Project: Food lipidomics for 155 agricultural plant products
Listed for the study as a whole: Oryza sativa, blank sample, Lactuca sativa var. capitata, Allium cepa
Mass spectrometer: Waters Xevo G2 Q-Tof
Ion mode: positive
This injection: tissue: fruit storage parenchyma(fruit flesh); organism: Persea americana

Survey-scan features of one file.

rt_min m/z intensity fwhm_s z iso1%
11.78 846.7571 4.7e2 4 - -
11.78 142.1244 3.6e2 5 - -
11.78 876.7956 1.4e3 9 - -
11.78 846.7309 4.0e2 4 - -
11.78 384.3462 3.3e2 3 - -
11.79 190.9578 1.6e3 18 - -
11.79 111.0917 6.5e2 3 - -
11.79 517.2894 5.6e2 2 1 43
11.79 450.3367 6.2e2 4 - -
11.79 413.2495 5.2e2 2 - -
11.79 902.8297 5.0e2 6 - -
11.79 267.1456 3.7e2 6 - -
11.80 427.3734 1.2e3 6 - -
11.80 124.0764 3.7e2 5 - -
11.80 449.3335 8.8e2 2 - -
11.80 428.3796 7.0e2 3 - -
11.80 182.1908 3.5e2 5 - -
11.80 504.3252 3.2e2 3 - -
11.81 874.7877 1.0e3 3 - -
11.81 850.7703 8.4e2 2 - -
11.81 492.3607 5.0e2 2 - -
11.81 872.7669 4.8e2 3 - -
11.81 478.3858 4.5e2 2 - -
11.81 433.3327 4.3e2 9 - -
11.81 823.7605 3.9e2 4 - -
11.81 444.3942 3.9e2 2 - -
11.81 900.8037 3.6e2 3 - -
11.81 171.1497 9.6e2 2 - -
11.81 810.7402 4.6e2 1 1 42
11.81 990.9547 3.3e2 3 - -
11.81 1197.1150 1.2e3 2 - -
11.81 848.7662 9.9e2 3 - -
11.81 400.3441 4.9e2 3 - -
11.81 371.1011 3.6e2 5 - -
11.82 400.3512 5.1e2 4 - -
11.82 444.4121 4.1e2 1 - -
11.82 170.1542 4.1e2 2 - -
11.82 255.1951 3.3e2 2 - -
11.82 441.2961 1.1e3 6 - -
11.82 327.0761 4.7e2 5 - -
11.82 405.2659 3.8e2 2 - -
11.82 164.9226 3.6e2 1 - -
11.83 116.1051 5.9e2 3 - -
11.83 433.3253 5.4e2 2 - -
11.83 244.1884 6.9e2 2 - -
11.84 877.8042 9.0e2 4 - -
11.84 875.7967 8.8e2 3 - -
11.84 796.7361 5.3e2 3 - -
11.84 444.3999 4.7e2 2 - -
11.84 419.2606 4.0e2 3 - -
11.84 1021.9110 3.7e2 3 - -
11.84 836.7624 3.5e2 3 - -
11.84 806.7089 3.4e2 2 - -
11.84 433.2977 3.2e2 2 - -
11.84 338.3409 4.3e2 6 - -
11.85 170.1292 2.8e3 185 - -
11.85 413.2681 5.7e2 5 - -
11.85 142.1262 4.9e2 3 - -
11.85 795.7334 4.3e2 2 - -
11.86 103.1116 8.7e2 3 - -
11.86 147.9270 8.6e2 2 - -
11.86 517.2868 6.4e2 2 - -
11.86 850.7903 6.0e2 3 - -
11.86 167.0355 4.6e2 3 - -
11.86 824.7580 4.2e2 3 - -
11.86 837.7708 3.2e2 5 - -
11.86 1043.9695 1.5e3 3 - -
11.86 477.3637 7.4e2 2 - -
11.86 128.1086 7.1e2 6 - -
11.86 179.0671 3.5e2 3 - -
11.86 794.7281 3.4e2 3 - -
11.87 116.1086 7.6e2 5 - -
11.87 848.7744 6.8e2 2 - -
11.87 1086.0175 6.5e2 2 - -
11.87 478.3848 7.2e2 3 - -
11.87 421.3230 5.7e2 7 1 39
11.87 293.1771 4.6e2 2 - -
11.87 164.9186 3.7e2 3 - -
11.87 504.3287 3.2e2 3 - -
11.88 809.7296 4.1e2 4 - -
11.88 171.1544 4.0e2 2 - -
11.88 1043.9881 1.5e3 3 1 51
11.88 195.1238 5.1e2 2 - -
11.88 441.3026 6.9e2 2 - -
11.88 1196.1501 4.5e2 1 1 54
11.88 900.8195 4.1e2 3 - -
11.89 822.7487 5.0e2 3 - -
11.89 878.8039 3.8e2 2 - -
11.89 226.1831 3.7e2 4 - -
11.89 1195.1451 3.3e2 3 - -
11.89 427.3873 1.0e3 3 - -
11.89 848.7593 7.2e2 4 - -
11.89 199.1734 3.1e2 1 - -
11.90 416.3725 8.4e2 3 - -
11.90 449.3326 5.4e2 2 - -
11.90 142.9349 4.4e2 1 - -
11.90 519.2948 7.4e2 4 1 51
11.90 428.3783 5.5e2 4 - -
11.90 128.1044 4.4e2 3 - -
11.91 1042.9687 2.3e3 8 - -
11.91 875.7831 6.9e2 3 - -
11.91 139.0430 5.4e2 2 - -
11.91 477.3743 8.3e2 3 - -
11.91 1005.9425 7.6e2 2 - -
11.91 850.7954 7.3e2 3 - -
11.91 393.2931 4.2e2 5 - -
11.91 371.0975 3.6e2 2 - -
11.91 392.2836 1.6e3 2 - -
11.92 315.2490 4.0e2 2 - -
11.92 445.1180 3.1e2 2 - -
11.92 190.9550 1.5e3 2 - -
11.92 114.0937 1.1e3 2 - -
11.92 147.9207 6.9e2 2 - -
11.93 444.4058 8.4e2 4 - -
11.93 400.3513 6.2e2 1 - -
11.93 393.2842 4.2e2 2 - -
11.93 141.1287 3.4e2 3 - -
11.93 416.3633 4.7e2 3 - -
11.93 917.8129 3.8e2 2 - -
11.93 151.0942 3.5e2 2 - -
11.94 874.7832 8.8e2 4 - -
11.94 450.3470 8.6e2 2 - -
11.94 413.2669 4.8e2 3 - -
11.94 167.0341 3.5e2 4 - -
11.94 876.8018 1.2e3 7 - -
11.94 441.2856 4.0e2 2 - -
11.94 251.1920 3.2e2 2 - -
11.94 389.2660 3.4e2 3 - -
11.95 128.1048 5.9e2 4 - -
11.95 485.4367 4.0e2 3 - -
11.95 838.7588 3.3e2 3 - -
11.95 156.1403 5.0e2 3 - -
11.95 846.7592 3.5e2 4 - -
11.95 485.4259 3.2e2 3 - -
11.96 171.1490 1.0e3 4 - -
11.96 127.1158 4.3e2 2 - -
11.96 796.7404 3.2e2 3 - -
11.96 125.1087 3.1e2 7 - -
11.96 517.2963 6.9e2 7 - -
11.96 267.1433 3.2e2 3 - -
11.97 103.1100 7.7e2 3 - -
11.97 244.1911 7.3e2 2 - -
11.97 478.3660 5.9e2 4 - -
11.97 421.3174 4.1e2 5 - -
11.97 157.0886 3.5e2 2 - -
11.97 449.3352 7.1e2 2 - -
11.97 111.0900 5.0e2 2 - -
11.97 1047.0061 3.5e2 2 - -
11.97 1047.9771 5.0e2 2 - -
11.97 1045.9681 4.8e2 3 - -
11.97 279.1631 4.1e2 3 - -
11.97 182.1903 3.6e2 2 - -
11.98 441.2952 9.7e2 2 - -
11.98 279.1588 6.8e2 3 - -
11.98 1042.9778 4.5e2 2 - -
11.98 195.1253 4.2e2 2 - -
11.98 1006.9532 6.7e2 4 - -
11.98 433.3223 4.9e2 3 - -
11.99 517.3053 7.0e2 3 - -
11.99 449.3430 5.5e2 2 - -
11.99 421.3291 4.5e2 3 - -
11.99 824.7409 3.5e2 2 - -
11.99 1004.9564 2.4e3 5 - -
11.99 427.3785 1.3e3 8 - -
11.99 876.7842 9.1e2 3 - -
12.00 1035.9361 7.8e2 1 - -
12.00 851.7767 4.2e2 4 - -
12.00 796.7443 3.8e2 2 - -
12.00 142.9391 5.9e2 6 - -
12.00 442.3991 4.9e2 2 - -
12.00 851.8037 4.8e2 3 - -
12.00 198.1572 3.5e2 6 - -
12.01 147.9319 1.9e3 22 - -
12.01 1005.9544 1.5e3 5 - -
12.01 102.0949 3.2e2 2 - -
12.01 485.4324 3.9e2 1 - -
12.01 1073.9874 3.8e2 1 - -
12.01 1033.9728 3.6e2 5 - -
12.01 450.3582 1.3e3 2 - -
12.01 149.0239 1.1e3 8 - -
12.01 1006.9704 5.1e2 7 - -
12.01 267.1541 4.4e2 3 - -
12.01 1046.9831 3.8e2 3 - -
12.01 229.1990 3.7e2 4 - -
12.02 1004.9407 1.5e3 2 - -
12.02 876.8233 5.7e2 2 - -
12.02 427.3587 5.2e2 2 - -
12.02 164.9196 4.8e2 2 - -
12.02 416.3714 4.4e2 3 - -
12.02 199.1728 4.3e2 2 - -
12.02 405.2673 3.7e2 2 - -
12.02 393.2979 3.2e2 5 - -
12.02 849.7661 7.4e2 2 - -
12.02 449.3305 6.1e2 5 - -
12.02 309.2233 5.3e2 1 - -
12.02 1036.9059 4.8e2 1 - -
12.02 124.0784 3.3e2 3 - -
12.03 142.1208 7.1e2 2 - -
12.03 1071.9922 8.8e2 4 1 84
12.03 229.1916 7.0e2 2 - -
12.03 171.1486 6.6e2 2 - -
12.03 822.7614 5.1e2 3 - -
12.03 433.3313 5.0e2 4 - -
12.03 107.9642 4.5e2 2 - -
12.04 413.2580 4.2e2 2 - -
12.04 450.3588 1.0e3 1 1 33
12.04 848.7740 7.4e2 3 - -
12.04 384.3361 6.2e2 2 - -
12.04 875.7866 5.6e2 3 - -
12.04 293.1749 4.5e2 4 - -
12.04 393.2830 3.3e2 2 - -
12.04 810.7291 3.1e2 2 - -
12.05 392.2870 1.7e3 14 - -
12.05 171.1521 9.2e2 1 - -
12.05 445.1155 3.8e2 2 - -
12.05 486.4370 3.4e2 4 - -
12.05 1074.0245 3.3e2 3 - -
12.05 371.1084 3.1e2 5 - -
12.05 129.1040 1.1e3 3 - -
12.05 195.1233 5.7e2 8 - -
12.05 128.1115 3.3e2 2 - -
12.06 874.7836 1.1e3 2 - -
12.06 444.3973 6.8e2 2 - -
12.06 846.7429 5.6e2 2 - -
12.06 902.8067 3.8e2 3 - -
12.06 878.8052 3.6e2 1 - -
12.06 226.1806 3.4e2 3 - -
12.06 519.3134 5.3e2 2 - -
12.07 413.2701 5.1e2 3 - -
12.07 182.1871 4.6e2 1 - -
12.07 1035.9447 4.6e2 5 - -
12.07 428.3757 3.4e2 6 - -
12.07 371.1012 3.9e2 2 - -
12.07 900.8091 3.9e2 3 - -
12.07 190.9567 1.3e3 4 - -
12.08 171.1487 9.6e2 2 - -
12.08 102.0917 7.8e2 5 - -
12.08 477.3685 8.1e2 9 - -
12.08 123.9309 5.6e2 2 - -
12.08 848.7906 4.3e2 2 - -
12.08 156.1405 3.8e2 3 - -
12.08 793.6972 3.3e2 2 - -
12.09 149.0222 9.9e2 3 - -
12.09 199.1708 9.8e2 1 - -
12.09 111.0916 6.1e2 5 - -
12.09 309.2371 4.1e2 1 - -
12.09 1045.9807 4.0e2 2 - -
12.09 171.1316 3.5e2 5 - -
12.09 417.3049 3.2e2 2 - -
12.09 279.1578 1.0e3 5 - -
12.09 848.7721 8.7e2 4 - -
12.09 846.7602 4.7e2 3 - -
12.10 876.8024 9.9e2 4 1 77
12.10 1073.0125 4.8e2 4 - -
12.10 129.1070 3.7e2 3 - -
12.10 478.3699 7.2e2 1 - -
12.10 848.7507 6.5e2 4 - -
12.10 413.2539 4.5e2 3 - -
12.10 171.1514 7.0e2 2 - -
12.10 142.1183 6.1e2 3 - -
12.10 172.1653 5.0e2 3 - -
12.10 836.7695 4.6e2 6 - -
12.10 164.9257 3.9e2 2 - -
12.11 450.3624 7.2e2 3 - -
12.11 875.7916 5.4e2 1 - -
12.11 107.9672 4.3e2 5 - -
12.11 851.7869 3.6e2 3 - -
12.11 156.1362 3.5e2 2 - -
12.11 139.0416 3.4e2 4 - -
12.11 441.2917 7.3e2 2 - -
12.11 413.2612 5.2e2 3 - -
12.11 267.1449 3.9e2 3 - -
12.12 149.0194 8.4e2 2 - -
12.12 128.1065 5.6e2 5 - -
12.12 444.4108 4.4e2 4 - -
12.12 185.1184 4.1e2 2 - -
12.12 384.3390 3.2e2 4 - -
12.13 478.3782 6.8e2 2 - -
12.13 449.3435 6.7e2 3 - -
12.13 223.0936 4.9e2 3 - -
12.13 445.1237 4.5e2 4 - -
12.13 504.3185 4.2e2 3 - -
12.13 900.8130 3.4e2 2 - -
12.13 450.3191 3.1e2 3 - -
12.13 820.7497 3.1e2 2 - -
12.13 846.7388 5.2e2 2 - -
12.13 450.3453 5.1e2 4 - -
12.13 796.7263 3.9e2 4 - -
12.13 151.0973 3.8e2 2 - -
12.14 171.1496 9.2e2 2 - -
12.14 428.3820 3.5e2 6 - -
12.14 393.2893 3.1e2 5 - -
12.15 420.3170 2.3e3 20 1 32
12.15 251.1906 4.9e2 5 - -
12.15 226.1875 4.7e2 3 - -
12.15 847.7600 4.5e2 2 - -
12.15 850.7484 4.4e2 2 - -
12.15 156.1407 3.2e2 3 - -
12.15 433.3269 5.0e2 4 - -
12.15 211.1693 3.4e2 2 - -
12.15 392.2899 1.3e3 3 - -
12.15 190.9582 1.2e3 4 - -
12.15 427.3766 1.2e3 2 - -
12.15 1030.9785 9.4e2 2 - -
12.15 400.3492 5.0e2 2 - -
12.15 111.0947 5.0e2 2 - -
12.15 849.7683 4.1e2 3 - -
12.15 371.3137 3.8e2 3 - -
12.15 416.3730 3.3e2 2 - -
12.15 900.7966 3.3e2 2 - -
12.15 244.1942 3.1e2 2 - -
12.16 129.1034 1.2e3 11 - -
12.16 142.1231 5.7e2 2 - -
12.16 901.7798 3.3e2 2 - -
12.16 690.4818 3.3e2 2 - -
12.16 102.0956 3.1e2 6 - -
12.17 850.7902 5.2e2 2 - -
12.17 226.1821 4.4e2 2 - -
12.17 903.8289 4.4e2 3 - -
12.17 504.3214 4.1e2 2 - -
12.17 190.9557 1.1e3 1 - -
12.17 142.9349 4.9e2 2 - -
12.17 848.7926 4.1e2 2 - -
12.17 416.3669 4.0e2 1 - -
12.17 123.9318 3.6e2 2 - -
12.17 195.1284 3.3e2 2 - -
12.18 822.7460 6.2e2 2 - -
12.18 400.3542 6.1e2 2 - -
12.18 421.3168 4.9e2 2 - -
12.18 877.8174 3.4e2 1 - -
12.18 450.3248 4.7e2 2 - -
12.18 157.1216 3.5e2 1 - -
12.19 851.8122 3.1e2 2 - -
12.19 111.0913 7.5e2 2 - -
12.19 142.9403 5.2e2 3 - -
12.19 229.2001 4.9e2 2 - -
12.19 167.0327 4.7e2 1 - -
12.19 449.3363 5.7e2 4 - -
12.19 107.9707 5.0e2 2 - -
12.19 878.8131 4.4e2 1 - -
12.19 393.2940 3.9e2 3 - -
12.20 338.3416 5.4e2 4 - -
12.20 838.7980 4.1e2 2 - -
12.20 519.2948 6.3e2 2 - -
12.20 128.1053 6.1e2 2 - -
12.20 1056.9874 5.8e2 2 - -
12.20 849.7760 5.6e2 3 - -
12.20 846.7477 4.6e2 2 - -
12.21 129.0967 7.6e2 2 - -
12.21 441.3118 5.5e2 2 - -
12.21 823.7599 4.4e2 2 - -
12.21 166.9580 4.1e2 2 - -
12.21 413.2780 3.9e2 1 - -
12.21 433.3327 3.7e2 4 - -
12.21 139.1228 3.7e2 2 - -
12.21 451.3566 3.1e2 2 - -
12.22 477.3618 7.3e2 6 - -
12.22 441.2883 6.9e2 2 - -
12.22 850.7883 4.9e2 4 - -
12.22 810.7525 4.4e2 4 - -
12.22 156.1132 4.0e2 10 - -
12.22 125.1077 3.8e2 2 - -
12.22 823.7443 3.1e2 2 - -
12.22 848.7623 7.9e2 3 1 46
12.22 164.9585 3.8e2 4 - -
12.22 418.2426 3.1e2 3 - -
12.22 128.1110 4.5e2 2 - -
12.22 124.0772 4.4e2 9 - -
12.22 115.0947 3.6e2 2 - -
12.22 400.3434 3.5e2 2 - -
12.23 228.1948 2.1e3 4 - -
12.23 450.3574 6.3e2 3 - -
12.23 449.3439 5.8e2 5 - -
12.23 422.3309 4.0e2 4 - -
12.23 872.7831 3.6e2 2 - -
12.23 458.4073 3.4e2 3 - -
12.23 171.1284 3.8e2 3 - -
12.24 478.3538 7.3e2 1 - -
12.24 156.1406 7.2e2 1 - -
12.24 902.8158 5.1e2 4 - -
12.24 808.7031 5.0e2 1 - -
12.25 129.1019 9.9e2 5 - -
12.25 171.1515 7.3e2 5 - -
12.25 139.0455 5.5e2 1 - -
12.25 876.8223 4.9e2 3 - -
12.25 142.1249 3.8e2 3 - -
12.25 129.0651 3.5e2 3 - -
12.25 142.1223 3.9e2 3 - -
12.25 875.7753 3.9e2 3 - -
12.25 780.7003 3.2e2 2 - -
12.26 876.7702 1.1e3 1 - -
12.26 116.1073 6.3e2 4 - -
12.26 874.7894 1.0e3 5 - -
12.26 877.8084 6.9e2 1 1 55
12.26 822.7491 6.6e2 1 - -
12.26 171.1331 6.3e2 2 - -
12.27 517.2946 5.9e2 3 - -
12.27 570.4503 3.7e2 2 - -
12.27 392.2894 1.8e3 5 - -
12.27 171.1484 8.9e2 11 - -
